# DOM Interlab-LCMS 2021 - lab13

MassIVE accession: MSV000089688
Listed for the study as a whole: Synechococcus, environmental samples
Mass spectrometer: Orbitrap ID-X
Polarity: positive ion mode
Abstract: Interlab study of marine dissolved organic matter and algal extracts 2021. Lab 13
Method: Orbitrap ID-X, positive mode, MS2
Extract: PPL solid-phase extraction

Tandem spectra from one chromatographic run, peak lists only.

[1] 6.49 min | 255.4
|m/z|intensity|
|---:|---:|
|177.3|100|
|205.3|65|
|163.2|50|
|237.3|40|
|195.3|29|
|149.2|29|
|223.3|28|
|131.2|28|
|135.2|23|
|121.2|22|
|159.2|22|
|181.3|20|
|255.4|18|
|117.2|17|

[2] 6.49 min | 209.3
|m/z|intensity|
|---:|---:|
|191.3|100|
|149.2|45|
|173.3|38|
|163.3|35|
|209.3|24|
|145.2|24|
|131.2|22|
|177.3|22|
|85.0|20|
|121.2|20|
|93.2|17|
|107.2|13|
|135.2|13|
|109.2|12|

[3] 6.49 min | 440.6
|m/z|intensity|
|---:|---:|
|407.5|100|
|425.6|74|
|407.6|73|
|389.5|50|
|393.5|46|
|379.5|39|
|425.6|38|
|347.5|37|
|361.5|35|
|329.4|31|
|389.5|30|
|375.5|29|
|361.5|27|
|375.5|26|

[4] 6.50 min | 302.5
|m/z|intensity|
|---:|---:|
|302.5|100|
|235.3|47|
|253.4|29|
|207.3|14|
|193.3|13|
|229.4|11|
|189.3|11|
|175.2|9|
|150.3|8|
|111.2|8|
|225.3|7|
|302.4|6|
|285.4|6|
|267.4|6|

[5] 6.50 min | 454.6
|m/z|intensity|
|---:|---:|
|437.6|100|
|419.6|100|
|419.5|99|
|454.7|69|
|437.6|65|
|454.6|62|
|391.5|59|
|401.6|53|
|359.5|43|
|221.2|41|
|405.5|41|
|454.7|39|
|373.5|39|
|373.5|38|

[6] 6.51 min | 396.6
|m/z|intensity|
|---:|---:|
|379.5|100|
|396.6|81|
|361.5|79|
|396.7|59|
|361.5|57|
|396.6|46|
|301.4|44|
|379.6|44|
|333.5|43|
|364.5|43|
|319.4|36|
|347.5|36|
|273.4|34|
|315.4|33|

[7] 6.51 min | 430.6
|m/z|intensity|
|---:|---:|
|241.4|100|
|397.5|72|
|259.4|71|
|269.4|65|
|287.4|43|
|379.5|41|
|414.6|41|
|116.2|39|
|337.5|38|
|365.5|38|
|146.3|33|
|383.5|32|
|84.1|31|
|351.5|29|

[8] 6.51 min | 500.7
|m/z|intensity|
|---:|---:|
|465.6|100|
|465.6|78|
|447.6|63|
|483.7|47|
|466.6|45|
|433.6|44|
|387.5|43|
|483.6|41|
|415.6|38|
|405.5|38|
|451.6|36|
|419.5|33|
|405.6|32|
|447.6|32|

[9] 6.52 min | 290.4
|m/z|intensity|
|---:|---:|
|290.5|100|
|227.4|98|
|195.3|74|
|169.3|50|
|237.3|23|
|177.3|22|
|205.3|20|
|223.3|19|
|290.5|19|
|111.2|16|
|185.3|13|
|153.2|10|
|290.4|9|
|273.4|9|

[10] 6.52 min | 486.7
|m/z|intensity|
|---:|---:|
|451.6|100|
|433.6|64|
|469.6|58|
|419.5|55|
|451.6|51|
|433.6|44|
|437.6|44|
|405.6|43|
|373.5|42|
|173.5|41|
|452.6|40|
|423.6|39|
|391.5|36|
|327.4|31|

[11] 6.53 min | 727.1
|m/z|intensity|
|---:|---:|
|147.2|100|
|191.3|36|
|95.1|32|
|145.2|25|
|235.3|15|
|121.2|13|
|674.1|13|
|727.2|10|
|173.5|9|
|189.3|8|
|340.5|8|
|675.1|8|
|173.5|8|
|118.1|8|

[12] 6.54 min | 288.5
|m/z|intensity|
|---:|---:|
|88.1|100|
|288.5|78|
|101.2|29|
|288.5|25|
|187.3|25|
|239.3|24|
|111.2|15|
|196.3|12|
|228.4|11|
|288.5|11|
|123.2|11|
|193.3|8|
|169.3|8|
|271.4|8|

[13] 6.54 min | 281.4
|m/z|intensity|
|---:|---:|
|222.2|100|
|143.2|20|
|281.3|19|
|60.1|17|
|173.5|16|
|223.2|9|
|203.3|7|
|175.2|6|
|281.4|6|
|281.4|6|
|221.3|6|
|263.4|6|
|161.3|5|
|221.3|5|

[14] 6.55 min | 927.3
|m/z|intensity|
|---:|---:|
|173.5|100|
|173.5|28|
|264.6|11|
|230.6|11|
|170.3|8|
|128.4|7|
|120.6|6|
|115.4|6|
|135.1|6|
|106.8|6|
|103.6|5|

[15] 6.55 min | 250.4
|m/z|intensity|
|---:|---:|
|250.4|100|
|204.4|17|
|232.4|15|
|218.3|10|
|250.4|7|
|218.4|7|
|250.4|7|
|190.3|6|
|190.3|5|
|163.3|4|
|250.5|4|
|250.4|3|
|163.3|3|
|176.3|2|

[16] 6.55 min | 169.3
|m/z|intensity|
|---:|---:|
|141.2|100|
|95.2|45|
|123.2|33|
|81.2|32|
|109.2|19|
|169.3|15|
|95.1|13|
|67.1|11|
|55.1|11|
|57.1|8|
|137.2|7|
|83.1|6|
|79.1|5|
|93.2|5|

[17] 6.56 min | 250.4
|m/z|intensity|
|---:|---:|
|250.4|100|
|232.4|20|
|204.4|19|
|250.4|11|
|218.3|8|
|218.4|8|
|190.3|8|
|250.4|7|
|190.3|6|
|250.3|5|
|163.3|5|
|233.3|4|
|250.5|4|
|191.3|4|

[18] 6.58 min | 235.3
|m/z|intensity|
|---:|---:|
|235.3|100|
|207.3|21|
|206.3|16|
|175.2|1|
|193.3|1|
|235.3|1|
|203.2|1|

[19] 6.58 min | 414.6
|m/z|intensity|
|---:|---:|
|381.5|100|
|381.5|67|
|363.5|55|
|399.6|47|
|349.5|44|
|399.5|40|
|353.5|40|
|335.5|39|
|303.4|38|
|321.5|37|
|367.5|37|
|321.4|34|
|349.4|34|
|353.5|33|

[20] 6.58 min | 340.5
|m/z|intensity|
|---:|---:|
|295.5|100|
|325.4|84|
|310.4|75|
|307.4|73|
|279.4|55|
|281.4|50|
|324.5|44|
|203.3|44|
|247.3|40|
|176.3|38|
|219.3|36|
|95.2|35|
|175.3|33|
|204.3|33|

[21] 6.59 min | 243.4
|m/z|intensity|
|---:|---:|
|165.3|100|
|211.3|82|
|193.3|64|
|151.2|60|
|169.3|51|
|147.2|47|
|183.3|26|
|123.2|18|
|119.2|15|
|175.2|14|
|111.2|12|
|95.1|11|
|137.2|11|
|105.2|11|

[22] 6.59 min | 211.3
|m/z|intensity|
|---:|---:|
|165.3|100|
|193.3|59|
|151.2|41|
|147.2|38|
|111.2|24|
|55.1|21|
|211.3|19|
|95.1|19|
|119.2|18|
|123.2|16|
|83.1|15|
|169.3|14|
|183.3|12|
|105.2|12|

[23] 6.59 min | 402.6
|m/z|intensity|
|---:|---:|
|367.5|100|
|385.4|78|
|402.6|67|
|402.7|67|
|307.4|61|
|335.4|58|
|349.5|54|
|353.5|53|
|339.5|49|
|289.4|46|
|385.5|43|
|261.4|42|
|325.5|40|
|321.5|38|

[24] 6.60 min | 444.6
|m/z|intensity|
|---:|---:|
|117.2|100|
|409.6|46|
|427.6|28|
|391.5|24|
|377.5|24|
|444.7|23|
|349.5|20|
|395.5|19|
|363.5|18|
|331.4|17|
|381.5|17|
|409.6|14|
|161.2|13|
|391.6|12|

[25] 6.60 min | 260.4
|m/z|intensity|
|---:|---:|
|211.3|100|
|165.3|60|
|193.3|44|
|183.3|21|
|147.2|21|
|151.2|12|
|169.3|12|
|175.2|9|
|111.2|7|
|260.5|6|
|119.2|5|
|229.3|4|
|260.4|4|
|137.2|4|

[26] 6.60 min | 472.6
|m/z|intensity|
|---:|---:|
|437.6|100|
|437.6|91|
|419.6|60|
|405.5|53|
|419.5|47|
|455.6|46|
|377.5|41|
|405.6|40|
|391.5|39|
|409.6|37|
|359.5|36|
|423.5|35|
|455.6|34|
|359.5|30|

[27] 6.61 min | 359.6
|m/z|intensity|
|---:|---:|
|359.6|100|
|205.3|61|
|149.2|24|
|161.3|22|
|133.2|19|
|164.3|18|
|135.2|18|
|107.2|17|
|146.2|15|
|325.5|14|
|122.2|14|
|176.3|13|
|196.3|11|
|343.5|9|

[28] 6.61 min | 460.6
|m/z|intensity|
|---:|---:|
|425.6|100|
|460.7|98|
|425.6|63|
|393.5|56|
|365.5|51|
|407.5|50|
|460.7|47|
|407.6|45|
|347.5|44|
|379.5|43|
|443.6|38|
|411.5|38|
|397.5|34|
|319.4|31|

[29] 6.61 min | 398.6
|m/z|intensity|
|---:|---:|
|363.5|100|
|381.5|85|
|317.5|55|
|345.5|54|
|335.5|49|
|303.4|48|
|349.5|45|
|331.4|41|
|398.6|39|
|398.5|38|
|398.7|37|
|381.5|34|
|257.4|34|
|285.4|33|

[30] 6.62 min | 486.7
|m/z|intensity|
|---:|---:|
|451.6|100|
|433.6|55|
|419.5|48|
|451.6|46|
|391.5|43|
|437.6|43|
|433.6|41|
|469.6|41|
|405.6|35|
|373.5|32|
|423.6|30|
|452.6|29|
|387.5|28|
|359.5|26|
